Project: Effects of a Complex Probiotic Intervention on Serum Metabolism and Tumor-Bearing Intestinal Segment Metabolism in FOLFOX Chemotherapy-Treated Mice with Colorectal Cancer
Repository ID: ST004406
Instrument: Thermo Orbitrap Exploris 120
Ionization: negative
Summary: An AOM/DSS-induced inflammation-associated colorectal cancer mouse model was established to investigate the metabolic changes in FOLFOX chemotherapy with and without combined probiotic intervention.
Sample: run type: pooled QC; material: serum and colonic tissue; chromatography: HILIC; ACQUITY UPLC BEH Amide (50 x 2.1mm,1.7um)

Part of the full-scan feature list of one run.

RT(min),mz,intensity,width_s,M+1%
4.45,330.574,1.6e5,3,-
4.46,252.941,8.9e5,5,-
4.46,582.116,7.7e5,2,-
4.46,252.951,6.1e5,6,-
4.46,198.917,5.8e5,47,-
4.46,326.988,1.6e5,12,-
4.47,282.961,1.6e5,12,-
4.48,575.882,1.9e5,8,-
4.48,689.832,1.8e5,7,-
4.48,400.040,1.6e5,5,-
4.50,212.980,1.9e6,3,-
4.50,259.970,9.0e5,8,-
4.50,455.924,6.2e5,9,-
4.50,296.981,4.8e5,18,-
4.50,136.964,4.4e5,3,-
4.50,387.116,4.1e5,4,13
4.50,165.040,2.6e5,71,-
4.50,471.897,2.6e5,8,-
4.50,498.966,2.5e5,5,-
4.50,219.977,2.4e5,7,-
4.50,275.016,2.2e5,5,-
4.50,379.928,1.7e5,9,-
4.50,555.863,1.5e5,9,-
4.50,591.855,1.5e5,9,-
4.51,574.959,5.2e5,5,-
4.51,694.919,5.2e5,6,-
4.51,281.030,3.6e5,5,-
4.51,770.913,3.4e5,5,-
4.51,596.942,3.2e5,6,-
4.51,258.985,3.1e5,3,-
4.51,373.921,3.1e5,7,-
4.51,618.002,2.5e5,5,-
4.51,234.940,2.4e5,5,-
4.51,476.983,2.0e5,5,-
4.51,303.012,1.8e5,6,-
4.51,667.849,1.8e5,9,-
4.51,737.962,1.7e5,5,-
4.51,673.858,1.7e5,9,-
4.51,505.986,1.6e5,3,-
4.51,911.933,1.6e5,5,-
